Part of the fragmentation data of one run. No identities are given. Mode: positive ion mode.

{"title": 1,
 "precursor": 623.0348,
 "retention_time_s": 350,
 "msms": {"289.9395": 4, "331.9524": 6, "351.9589": 5, "353.9554": 4, "393.9721": 16, "413.9756": 12, "415.9725": 14, "455.9888": 13, "457.9804": 5, "475.9933": 16, "477.9889": 31, "478.9928": 5, "540.0070": 82, "541.0054": 9, "558.0153": 28, "623.0316": 100}}

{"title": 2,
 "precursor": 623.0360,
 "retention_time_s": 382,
 "msms": {"125.9932": 4, "269.9323": 4, "289.9428": 8, "331.9536": 7, "333.9493": 4, "351.9599": 6, "373.9637": 4, "393.9691": 18, "413.9760": 11, "415.9724": 14, "455.9863": 14, "457.9843": 5, "475.9954": 16, "477.9886": 29, "478.9862": 6, "540.0048": 83, "541.0076": 12, "558.0184": 27, "559.0171": 4, "623.0311": 100}}

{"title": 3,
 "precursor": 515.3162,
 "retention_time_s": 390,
 "msms": {"86.0975": 8, "104.1074": 58, "146.9816": 5, "243.1602": 4, "313.2599": 5, "425.0218": 4, "459.1919": 4, "459.2482": 100, "460.2563": 12, "490.7660": 4, "499.3259": 5, "512.3208": 8, "512.8211": 4, "515.3087": 6}}

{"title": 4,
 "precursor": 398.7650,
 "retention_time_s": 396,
 "msms": {"71.0726": 4, "86.0970": 12, "87.0982": 3, "123.1179": 4, "181.0251": 3, "184.0715": 3, "241.9898": 3, "295.1934": 4, "312.1959": 3, "313.2079": 4, "319.1940": 68, "320.1950": 14, "321.2096": 4, "327.1773": 4, "331.2185": 5, "337.2054": 100, "338.2073": 16, "339.2181": 3, "355.2138": 6, "379.3174": 6, "393.9717": 3}}

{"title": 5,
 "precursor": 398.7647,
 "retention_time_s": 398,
 "msms": {"86.0963": 19, "125.0018": 13, "163.0161": 22, "181.0238": 7, "188.9190": 5, "295.1972": 15, "313.2105": 10, "319.1917": 100, "320.2005": 23, "321.2029": 10, "337.2046": 97, "338.2079": 29, "339.2173": 11, "340.2238": 5, "355.2151": 10}}

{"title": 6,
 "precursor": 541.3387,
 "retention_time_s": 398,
 "msms": {"104.1076": 34, "105.1136": 2, "146.9853": 4, "184.0702": 2, "253.1934": 2, "264.9658": 2, "339.2907": 4, "485.2661": 100, "486.2674": 20, "504.3432": 5, "504.7484": 2, "511.8177": 2, "541.3434": 12}}

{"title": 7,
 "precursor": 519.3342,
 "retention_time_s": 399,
 "msms": {"86.0975": 5, "104.1076": 51, "105.1138": 3, "125.0006": 2, "166.0627": 1, "184.0739": 100, "185.0778": 4, "258.1069": 4, "339.2883": 4, "368.8909": 1, "504.3441": 14, "505.3467": 4, "517.5297": 1, "519.3267": 4}}

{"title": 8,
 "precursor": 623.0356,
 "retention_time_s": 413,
 "msms": {"289.9420": 5, "331.9547": 6, "351.9593": 4, "393.9708": 14, "413.9781": 12, "415.9726": 8, "455.9852": 15, "457.9854": 7, "475.9951": 17, "476.9965": 4, "477.9906": 30, "478.9871": 6, "540.0070": 76, "541.0076": 8, "558.0172": 26, "559.0190": 5, "623.0330": 100}}

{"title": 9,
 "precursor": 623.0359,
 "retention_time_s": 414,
 "msms": {"274.9295": 4, "289.9456": 6, "351.9624": 5, "393.9716": 13, "413.9805": 5, "415.9734": 8, "455.9888": 13, "457.9808": 5, "475.9935": 15, "477.9918": 27, "479.0020": 4, "540.0059": 75, "541.0089": 7, "558.0148": 19, "623.0322": 100}}

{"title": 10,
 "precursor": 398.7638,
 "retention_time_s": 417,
 "msms": {"67.0549": 3, "85.0287": 3, "86.0977": 13, "97.1028": 3, "124.9998": 7, "149.0151": 4, "162.9497": 3, "163.0162": 13, "181.0313": 4, "184.0768": 3, "293.1789": 3, "295.1912": 8, "313.2032": 10, "314.2044": 3, "319.1948": 100, "320.2002": 20, "321.2055": 8, "332.2222": 3, "337.2043": 97, "338.2077": 24, "339.2112": 4, "355.2139": 10}}

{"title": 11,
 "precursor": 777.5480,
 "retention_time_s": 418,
 "msms": {"146.9828": 51, "184.0733": 100, "441.2368": 4, "465.2288": 6, "467.2465": 5, "502.3306": 7, "524.3117": 6, "561.6541": 4, "575.5087": 25, "576.5040": 8, "597.4819": 71, "598.4919": 14, "599.5170": 6, "637.4142": 5, "664.2693": 5, "721.4796": 83, "722.4785": 34, "723.4910": 5}}

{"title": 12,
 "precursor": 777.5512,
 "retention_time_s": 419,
 "msms": {"67.0557": 17, "146.9826": 30, "184.0730": 75, "597.4874": 52, "721.4783": 100, "722.4818": 28, "773.6156": 14}}

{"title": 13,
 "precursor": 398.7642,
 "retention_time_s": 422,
 "msms": {"71.0736": 2, "86.0966": 21, "104.1073": 4, "124.9996": 13, "163.0152": 14, "166.0621": 2, "181.0254": 9, "184.0732": 4, "224.1059": 3, "264.2693": 3, "295.1899": 7, "313.2057": 12, "314.2122": 3, "317.1840": 4, "319.1950": 89, "320.1983": 20, "321.2030": 4, "331.2134": 11, "337.2059": 100, "338.2093": 21, "339.2146": 3, "355.2230": 10}}

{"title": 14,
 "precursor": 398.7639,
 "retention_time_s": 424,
 "msms": {"86.0967": 17, "95.0860": 4, "109.1002": 3, "125.0003": 9, "162.9449": 2, "163.0166": 10, "181.0258": 2, "184.0730": 7, "293.1790": 3, "295.1945": 13, "313.2045": 4, "314.2109": 3, "319.1955": 97, "320.2009": 17, "321.2122": 2, "331.2186": 4, "332.2162": 2, "335.1905": 2, "337.2052": 100, "338.2067": 16, "339.2196": 2, "355.2160": 5}}

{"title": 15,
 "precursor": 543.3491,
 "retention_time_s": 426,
 "msms": {"86.0967": 3, "104.1068": 39, "337.1995": 4, "341.3110": 7, "342.3074": 7, "411.9443": 3, "478.3245": 4, "487.2814": 100, "488.2763": 14, "514.3255": 3, "541.3029": 4, "541.3521": 3, "543.3436": 3}}

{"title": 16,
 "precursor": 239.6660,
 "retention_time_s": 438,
 "msms": {"165.1026": 21, "174.0835": 12, "181.0879": 12, "182.0913": 17, "189.0932": 19, "196.1053": 37, "203.1157": 29, "204.1191": 100, "218.0847": 13, "218.1366": 56, "225.1441": 12}}

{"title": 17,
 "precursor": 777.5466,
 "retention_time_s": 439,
 "msms": {"86.0958": 8, "146.9816": 7, "184.0724": 46, "391.2823": 4, "502.3389": 8, "503.3326": 4, "575.5026": 20, "597.4843": 32, "598.4875": 10, "649.4208": 9, "721.4748": 100, "722.4822": 39, "723.4760": 7, "735.0066": 4, "762.4424": 4, "775.6166": 5, "777.5434": 21}}

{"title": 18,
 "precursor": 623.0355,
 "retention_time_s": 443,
 "msms": {"289.9442": 5, "331.9529": 11, "351.9626": 7, "393.9718": 12, "413.9756": 5, "415.9756": 12, "455.9867": 13, "475.9896": 12, "477.9918": 20, "540.0042": 71, "541.0068": 12, "558.0172": 28, "559.0220": 4, "623.0322": 100}}

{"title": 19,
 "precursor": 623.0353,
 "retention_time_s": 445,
 "msms": {"289.9473": 5, "291.9421": 6, "331.9556": 10, "351.9590": 7, "393.9725": 12, "413.9810": 5, "415.9719": 13, "455.9881": 20, "457.9865": 4, "475.9937": 18, "477.9893": 34, "478.9832": 5, "540.0065": 85, "541.0103": 11, "558.0153": 29, "559.0151": 5, "623.0319": 100}}

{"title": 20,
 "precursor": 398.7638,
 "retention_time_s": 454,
 "msms": {"71.0742": 2, "86.0969": 12, "124.9995": 9, "162.9501": 2, "163.0160": 16, "180.9596": 2, "181.0237": 5, "184.0730": 10, "185.0745": 2, "258.0370": 2, "295.1933": 5, "296.1956": 2, "313.2035": 9, "319.1951": 72, "320.1991": 13, "321.1978": 2, "322.2052": 2, "331.2195": 6, "337.2046": 100, "338.2070": 12, "339.2175": 3, "355.2139": 5}}

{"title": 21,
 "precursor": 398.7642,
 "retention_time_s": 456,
 "msms": {"71.0734": 3, "86.0971": 20, "95.0871": 2, "125.0003": 10, "162.9457": 4, "163.0161": 11, "166.0621": 3, "184.0742": 3, "283.2632": 3, "295.1949": 13, "313.2024": 6, "314.2081": 3, "319.1950": 99, "320.1967": 19, "321.1996": 2, "331.2209": 4, "337.2046": 100, "338.2085": 21, "339.2119": 4, "341.2000": 4, "355.2132": 7, "356.2174": 2}}

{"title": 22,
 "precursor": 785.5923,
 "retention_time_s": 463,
 "msms": {"86.0956": 1, "146.9818": 2, "184.0733": 100, "185.0760": 6, "502.3402": 1, "598.4932": 3, "599.4969": 2, "721.4756": 2, "722.4830": 7, "723.4880": 2, "780.5432": 3, "781.4821": 2, "781.5505": 34, "782.5609": 33, "783.5684": 15, "785.5871": 20}}

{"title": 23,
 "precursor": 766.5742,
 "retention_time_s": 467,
 "msms": {"86.0994": 3, "109.1013": 3, "164.0115": 7, "184.0732": 100, "185.0775": 11, "186.0754": 7, "478.3251": 5, "479.3347": 4, "597.4884": 5, "625.5193": 10, "626.5277": 3, "627.5307": 4, "628.5282": 3, "680.8043": 3, "721.4689": 5, "721.5236": 6, "722.4872": 4, "723.4995": 5, "758.5696": 8, "759.5834": 4}}

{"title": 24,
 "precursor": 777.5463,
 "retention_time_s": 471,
 "msms": {"86.0959": 6, "145.9978": 3, "146.9821": 7, "184.0731": 82, "185.0766": 6, "191.1293": 4, "478.3355": 8, "502.3302": 9, "575.5048": 8, "576.5057": 3, "597.4899": 40, "598.4857": 17, "648.2543": 3, "649.9230": 3, "721.4769": 100, "722.4800": 31, "723.4811": 12, "774.5469": 4, "774.6028": 3, "774.6516": 3, "775.5492": 6, "777.5432": 14}}

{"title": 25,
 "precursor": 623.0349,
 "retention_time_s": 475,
 "msms": {"331.9539": 7, "393.9717": 12, "413.9772": 7, "415.9728": 9, "455.9878": 15, "475.9967": 16, "477.9905": 32, "540.0061": 84, "541.0049": 8, "558.0178": 27, "623.0316": 100}}

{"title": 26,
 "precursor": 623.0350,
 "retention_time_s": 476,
 "msms": {"125.9905": 5, "269.9419": 4, "289.9373": 4, "331.9563": 8, "351.9614": 9, "393.9713": 12, "395.9633": 5, "413.9798": 5, "415.9759": 14, "455.9858": 16, "457.9832": 4, "475.9937": 15, "477.9897": 39, "478.9890": 5, "540.0048": 77, "541.0084": 10, "558.0185": 22, "559.0197": 5, "623.0314": 100}}

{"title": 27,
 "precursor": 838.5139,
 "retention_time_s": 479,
 "msms": {"146.9809": 9, "184.0721": 85, "185.0768": 9, "478.3313": 10, "502.3220": 9, "562.2787": 7, "575.4994": 43, "576.5011": 16, "597.4913": 17, "598.4781": 7, "652.5891": 6, "721.4794": 37, "722.4938": 10, "776.5973": 12, "777.6027": 7, "780.5510": 100, "781.5557": 58, "782.5583": 21, "796.5145": 6, "835.5052": 10, "835.6664": 11, "836.6574": 8}}

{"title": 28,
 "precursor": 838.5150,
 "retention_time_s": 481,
 "msms": {"86.0978": 6, "146.9832": 7, "184.0741": 71, "185.0778": 6, "502.3331": 11, "575.5067": 29, "576.5071": 20, "577.5121": 6, "597.4868": 12, "598.4808": 5, "652.5926": 8, "653.6159": 7, "721.4830": 30, "722.4828": 12, "776.5839": 6, "780.5514": 100, "781.5554": 52, "782.5441": 8, "797.5176": 6, "834.6401": 5, "835.6596": 22, "836.6569": 8}}

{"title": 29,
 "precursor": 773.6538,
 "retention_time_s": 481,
 "msms": {"146.9810": 11, "148.9836": 3, "184.0742": 100, "185.0754": 9, "385.2738": 3, "478.3220": 6, "479.3318": 4, "502.3358": 7, "503.2828": 3, "530.2935": 4, "575.4959": 7, "576.5095": 3, "597.4933": 9, "598.4791": 3, "603.5290": 3, "607.5189": 4, "628.5239": 4, "721.4725": 10, "722.4709": 5, "727.4789": 4, "758.5704": 11, "759.5739": 5}}

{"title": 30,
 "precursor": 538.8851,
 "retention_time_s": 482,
 "msms": {"184.0743": 8, "261.1397": 4, "295.1880": 3, "319.1933": 51, "320.1967": 18, "331.2169": 4, "337.2058": 73, "338.2119": 13, "339.2103": 7, "355.2155": 6, "362.2575": 4, "398.7608": 18, "399.2677": 6, "407.7581": 4, "413.8028": 3, "476.3098": 8, "478.3289": 100, "479.3351": 26, "480.3355": 6, "502.3307": 4, "503.3278": 4, "536.4016": 4}}

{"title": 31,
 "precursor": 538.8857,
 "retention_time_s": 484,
 "msms": {"237.1101": 6, "247.1745": 6, "257.2701": 7, "295.1914": 7, "319.1951": 89, "320.1997": 6, "337.2048": 70, "338.2090": 32, "339.1980": 5, "355.2139": 11, "371.2674": 10, "398.7579": 18, "399.2644": 13, "478.3292": 100, "479.3335": 48, "497.2742": 6, "502.3275": 10, "535.3274": 9, "536.3284": 28, "537.2430": 6, "537.3258": 9}}

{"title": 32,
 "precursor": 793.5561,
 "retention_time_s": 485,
 "msms": {"184.0735": 100, "185.0786": 16, "191.1304": 3, "307.1931": 3, "478.3283": 5, "502.3262": 6, "653.5378": 5, "722.4666": 4, "725.5564": 28, "726.5571": 11, "730.5045": 3, "780.5524": 21, "781.5569": 12, "782.5571": 3, "789.6120": 23, "790.6270": 23, "791.3815": 3, "791.5497": 5, "791.6301": 4, "792.0363": 3}}

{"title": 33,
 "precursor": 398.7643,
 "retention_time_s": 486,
 "msms": {"58.0737": 3, "86.0969": 12, "104.1077": 4, "123.1131": 4, "125.0008": 16, "149.1333": 3, "162.9473": 8, "163.0168": 10, "181.0285": 3, "184.0728": 12, "295.1948": 8, "296.1996": 4, "313.2046": 10, "319.1956": 90, "320.2001": 22, "321.2104": 6, "323.1843": 5, "331.2150": 12, "337.2053": 100, "338.2057": 12, "355.2123": 5, "356.2207": 5}}

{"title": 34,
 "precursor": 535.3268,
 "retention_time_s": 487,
 "msms": {"184.0737": 10, "230.6470": 6, "240.0302": 5, "535.3222": 100}}

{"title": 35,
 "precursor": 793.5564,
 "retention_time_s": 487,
 "msms": {"86.0956": 2, "104.1077": 2, "124.9987": 1, "146.9843": 3, "184.0732": 100, "185.0782": 11, "186.0786": 2, "502.3316": 3, "503.3347": 3, "503.4952": 1, "542.4923": 4, "576.0273": 1, "597.4984": 2, "666.4808": 6, "667.4874": 4, "721.4723": 1, "725.5610": 11, "726.5623": 3, "737.4543": 2, "780.5493": 3, "781.5616": 2, "789.6118": 2}}

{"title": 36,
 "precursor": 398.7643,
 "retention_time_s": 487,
 "msms": {"86.0957": 17, "124.9993": 10, "162.9459": 5, "163.0143": 6, "164.0177": 2, "181.0278": 7, "184.0733": 14, "239.2431": 4, "256.0141": 3, "264.2672": 3, "295.1960": 5, "296.1872": 4, "313.2050": 8, "319.1954": 85, "320.2006": 14, "321.2095": 5, "331.2189": 3, "337.2061": 100, "338.2091": 18, "341.1995": 5, "355.2208": 11, "362.2559": 4}}

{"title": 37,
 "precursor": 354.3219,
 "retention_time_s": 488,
 "msms": {"86.0966": 10, "101.0478": 4, "125.0001": 34, "166.0607": 5, "184.0730": 100, "185.0755": 4, "264.2686": 51, "265.2674": 12}}

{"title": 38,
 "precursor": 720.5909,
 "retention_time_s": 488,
 "msms": {"86.0980": 5, "146.9805": 17, "184.0732": 70, "335.2564": 3, "502.4967": 8, "503.5084": 4, "520.5145": 8, "524.8338": 3, "542.4904": 100, "543.4948": 15, "577.5208": 5, "666.4821": 95, "667.4761": 12}}

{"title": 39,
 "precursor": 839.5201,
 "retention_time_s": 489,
 "msms": {"104.1087": 13, "146.9825": 15, "184.0742": 100, "478.3275": 7, "575.4978": 14, "586.2768": 7, "597.4860": 10, "598.4934": 9, "666.4840": 15, "721.4790": 30, "722.4898": 15, "725.5535": 23, "726.5539": 8, "776.5797": 8, "777.5922": 12, "780.5529": 72, "781.5535": 38, "782.5547": 13, "782.6032": 9, "835.6516": 9, "836.6915": 8, "837.6714": 10}}

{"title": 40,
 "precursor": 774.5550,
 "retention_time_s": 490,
 "msms": {"86.0984": 6, "146.9804": 24, "164.0074": 5, "178.1767": 3, "184.0734": 100, "185.0772": 7, "385.2762": 10, "386.2860": 4, "444.2125": 3, "465.2403": 3, "478.3299": 8, "479.3256": 3, "502.3307": 16, "542.4970": 3, "575.5126": 12, "597.4872": 43, "721.4800": 33, "722.4819": 6, "725.5486": 4, "726.5609": 3, "771.5322": 4, "771.5892": 3}}

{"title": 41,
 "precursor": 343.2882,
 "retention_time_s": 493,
 "msms": {"83.0914": 5, "86.0963": 5, "95.0863": 6, "125.0025": 11, "184.0735": 100, "185.0793": 5, "210.0839": 4, "236.2329": 9, "237.2462": 6, "264.2696": 47, "265.2700": 7, "266.2801": 4}}

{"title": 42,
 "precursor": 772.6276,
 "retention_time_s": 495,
 "msms": {"146.9814": 5, "184.0735": 100, "185.0770": 14, "186.0795": 4, "279.9254": 3, "385.2761": 16, "478.3318": 3, "543.4928": 3, "575.5099": 4, "598.4847": 3, "627.5324": 4, "633.5060": 3, "666.4830": 4, "721.4797": 3, "725.5458": 4, "731.4890": 4, "758.5709": 4, "759.5781": 4, "769.4995": 3, "769.5839": 3, "770.5090": 3, "770.5734": 5}}

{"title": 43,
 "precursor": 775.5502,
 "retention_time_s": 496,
 "msms": {"81.0711": 5, "86.0977": 20, "121.1029": 5, "146.9823": 72, "184.0739": 100, "385.2743": 26, "390.2778": 7, "465.2340": 4, "478.3240": 9, "479.3271": 5, "502.3260": 13, "503.2982": 5, "524.3032": 5, "575.5069": 35, "576.5084": 11, "597.4830": 76, "598.4916": 14, "666.4840": 11, "721.4789": 80, "722.4860": 16, "761.5019": 4, "772.6240": 4}}

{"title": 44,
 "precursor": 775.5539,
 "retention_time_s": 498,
 "msms": {"71.0739": 4, "71.0869": 9, "86.0967": 24, "146.9825": 38, "184.0736": 84, "185.0777": 7, "385.2733": 30, "386.2745": 6, "390.2766": 4, "465.2332": 5, "478.3228": 7, "502.3342": 8, "575.5032": 28, "576.5123": 6, "597.4871": 100, "598.4862": 10, "633.5232": 7, "637.5442": 4, "721.4810": 82, "722.4805": 10, "725.5621": 11, "772.6050": 4}}

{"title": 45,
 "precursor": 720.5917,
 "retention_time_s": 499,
 "msms": {"146.9814": 18, "184.0736": 49, "185.0762": 5, "502.5031": 3, "520.5079": 7, "542.4932": 96, "543.4888": 10, "578.5405": 3, "666.4832": 100, "667.4853": 13, "693.5244": 3}}

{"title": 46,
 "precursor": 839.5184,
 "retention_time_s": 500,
 "msms": {"184.0736": 100, "575.5109": 13, "576.5048": 11, "597.4868": 20, "598.4832": 11, "652.5829": 8, "666.4859": 14, "721.4846": 18, "722.4838": 14, "725.5559": 27, "776.5912": 16, "777.5964": 6, "778.6002": 8, "780.5541": 84, "781.5508": 32, "782.5591": 12, "835.6597": 13, "836.6669": 8, "837.4391": 7, "837.6237": 7, "837.6786": 11, "839.5165": 11}}

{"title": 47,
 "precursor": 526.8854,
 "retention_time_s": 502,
 "msms": {"140.0703": 6, "293.1558": 4, "295.1902": 7, "308.1481": 5, "313.2081": 6, "319.1947": 51, "320.1970": 6, "337.2037": 44, "338.2060": 10, "355.2122": 6, "371.7371": 5, "398.7608": 17, "399.2643": 11, "400.2670": 5, "407.7709": 6, "425.1730": 4, "478.3313": 100, "479.3311": 26, "480.3222": 5, "525.2222": 5}}

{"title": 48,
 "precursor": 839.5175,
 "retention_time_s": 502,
 "msms": {"146.9801": 8, "184.0733": 100, "185.0786": 11, "543.4932": 7, "576.5039": 11, "597.4825": 11, "599.4913": 7, "652.5955": 10, "653.6028": 10, "666.4849": 11, "721.4746": 17, "722.4783": 15, "725.5491": 23, "726.5552": 9, "776.5853": 17, "780.5585": 82, "781.5553": 42, "782.5482": 13, "835.6567": 8, "836.6771": 13, "837.6036": 7, "837.6706": 7}}

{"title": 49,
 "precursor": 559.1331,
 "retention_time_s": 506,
 "msms": {"357.0663": 6, "556.3049": 4, "559.1304": 100}}

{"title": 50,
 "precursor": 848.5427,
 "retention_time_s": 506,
 "msms": {"146.9822": 5, "184.0741": 75, "185.0782": 6, "503.3319": 9, "597.4873": 11, "598.4854": 6, "721.4764": 33, "722.4764": 6, "725.5481": 19, "726.5727": 6, "727.5898": 8, "780.5480": 100, "781.5464": 44, "782.5633": 18, "788.5745": 11, "806.5563": 6}}

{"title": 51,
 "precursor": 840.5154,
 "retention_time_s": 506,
 "msms": {"86.0966": 7, "146.9821": 18, "184.0732": 100, "185.0760": 16, "262.0566": 7, "542.4915": 7, "597.4825": 13, "653.6017": 8, "721.4716": 39, "722.4766": 21, "725.5566": 37, "726.5577": 19, "727.5675": 9, "777.6030": 9, "779.5072": 12, "780.5490": 88, "781.5579": 42, "782.5663": 10, "796.5387": 7, "837.6819": 9, "838.5069": 18, "838.6164": 7}}

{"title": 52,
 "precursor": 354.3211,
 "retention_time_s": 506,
 "msms": {"67.0540": 5, "81.0592": 7, "82.0663": 14, "86.0985": 18, "91.0551": 5, "98.9837": 6, "99.0635": 5, "101.0425": 5, "124.9998": 32, "184.0750": 100, "185.0732": 5, "236.2388": 5, "264.2688": 41, "265.2698": 8, "266.9974": 6}}

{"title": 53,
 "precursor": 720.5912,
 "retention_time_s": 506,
 "msms": {"86.0953": 10, "146.9819": 18, "184.0742": 67, "185.0772": 6, "502.4995": 6, "542.4921": 100, "543.4922": 10, "577.5184": 6, "666.4833": 73, "667.4926": 13}}

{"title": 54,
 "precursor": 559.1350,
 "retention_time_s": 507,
 "msms": {"357.0657": 4, "497.2968": 5, "559.1300": 100}}

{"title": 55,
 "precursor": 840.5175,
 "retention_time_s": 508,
 "msms": {"86.0973": 7, "146.9816": 8, "184.0736": 100, "502.3349": 6, "576.5037": 9, "597.4873": 15, "598.4868": 10, "666.4762": 16, "721.4805": 20, "722.4810": 19, "725.5630": 43, "726.5407": 6, "753.5317": 6, "778.6073": 8, "780.5474": 79, "781.5590": 46, "782.5565": 13, "836.6078": 7, "837.6873": 9, "838.5281": 14, "838.5906": 7, "838.6428": 7}}

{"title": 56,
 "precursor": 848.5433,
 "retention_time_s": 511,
 "msms": {"184.0737": 100, "185.0702": 5, "253.1015": 6, "512.1739": 5, "597.4734": 6, "598.4905": 8, "721.4883": 8, "725.5576": 7, "780.5458": 50, "781.5597": 20, "782.5547": 7, "788.5493": 12, "846.5175": 5, "846.6285": 7}}

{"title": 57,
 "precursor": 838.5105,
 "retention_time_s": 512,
 "msms": {"184.0730": 100, "185.0758": 6, "575.5031": 8, "576.5086": 6, "597.4809": 5, "652.5954": 9, "653.6092": 6, "666.4828": 5, "695.5205": 6, "721.4745": 13, "722.4802": 5, "725.5524": 5, "776.5927": 17, "777.5999": 13, "780.5532": 43, "781.5607": 20, "782.5487": 11, "834.5980": 12, "835.6688": 17, "836.6187": 7, "836.6760": 10, "838.5066": 10}}

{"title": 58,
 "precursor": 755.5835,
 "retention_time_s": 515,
 "msms": {"184.0736": 100, "185.0764": 5, "361.2736": 3, "392.2897": 1, "694.5103": 1, "752.5700": 1, "753.5845": 3}}

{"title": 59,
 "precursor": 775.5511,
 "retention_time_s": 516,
 "msms": {"86.0971": 3, "125.0004": 2, "146.9823": 12, "184.0741": 100, "185.0772": 3, "385.2721": 6, "386.2752": 1, "390.2806": 1, "575.5043": 5, "597.4862": 14, "598.4874": 2, "633.5219": 1, "719.4651": 1, "721.4769": 13, "722.4781": 3, "732.5018": 1}}

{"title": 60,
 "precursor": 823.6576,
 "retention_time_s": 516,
 "msms": {"86.0975": 3, "146.9798": 7, "184.0741": 100, "185.0750": 6, "305.9826": 3, "478.3262": 3, "645.4807": 10, "646.4818": 4, "647.5018": 3, "693.5034": 2, "695.5251": 3, "751.5804": 4, "753.5922": 6, "754.5892": 3, "762.5915": 5, "764.4966": 3, "764.5867": 3, "765.5991": 4, "769.4855": 7, "780.5432": 3, "821.6237": 3, "823.6570": 7}}

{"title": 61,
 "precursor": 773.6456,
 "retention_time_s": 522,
 "msms": {"89.0599": 3, "89.9035": 2, "95.0878": 3, "107.0890": 2, "115.1126": 3, "173.1330": 2, "184.0737": 100, "185.0783": 11, "385.2744": 17, "386.2769": 6, "387.2842": 4, "425.2081": 2, "502.3380": 2, "597.4864": 2, "629.5456": 4, "633.5165": 2, "634.5251": 3, "666.4843": 2, "719.4542": 3, "731.5024": 3, "732.4909": 2, "770.5023": 2}}

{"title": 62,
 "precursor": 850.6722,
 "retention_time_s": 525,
 "msms": {"147.1047": 7, "184.0724": 100, "185.0760": 8, "305.9822": 6, "381.1914": 8, "478.3259": 9, "502.3276": 8, "666.4972": 6, "721.4749": 7, "722.4733": 9, "780.5512": 37, "781.5576": 28, "782.5546": 9, "846.5912": 6, "847.6595": 5, "848.6558": 25, "850.6719": 10}}

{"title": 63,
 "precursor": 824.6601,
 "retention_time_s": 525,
 "msms": {"133.0838": 3, "146.9836": 8, "184.0732": 100, "185.0765": 8, "305.9845": 2, "528.3348": 2, "623.5073": 4, "640.5938": 2, "645.4871": 5, "646.4849": 3, "647.4995": 4, "753.5798": 3, "762.5532": 2, "764.6023": 4, "765.6041": 3, "769.4834": 7, "771.4566": 3, "806.5847": 3, "820.6349": 5, "821.6636": 2, "822.6424": 5, "824.6676": 5}}

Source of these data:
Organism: Homo sapiens
Acquired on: maXis
Study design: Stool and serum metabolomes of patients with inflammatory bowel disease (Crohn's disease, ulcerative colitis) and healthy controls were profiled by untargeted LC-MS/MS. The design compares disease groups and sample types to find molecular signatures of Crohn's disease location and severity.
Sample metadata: clinical group: inflammatory bowel disease; material: blood serum
Data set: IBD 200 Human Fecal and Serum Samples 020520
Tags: human, fecal, IBD
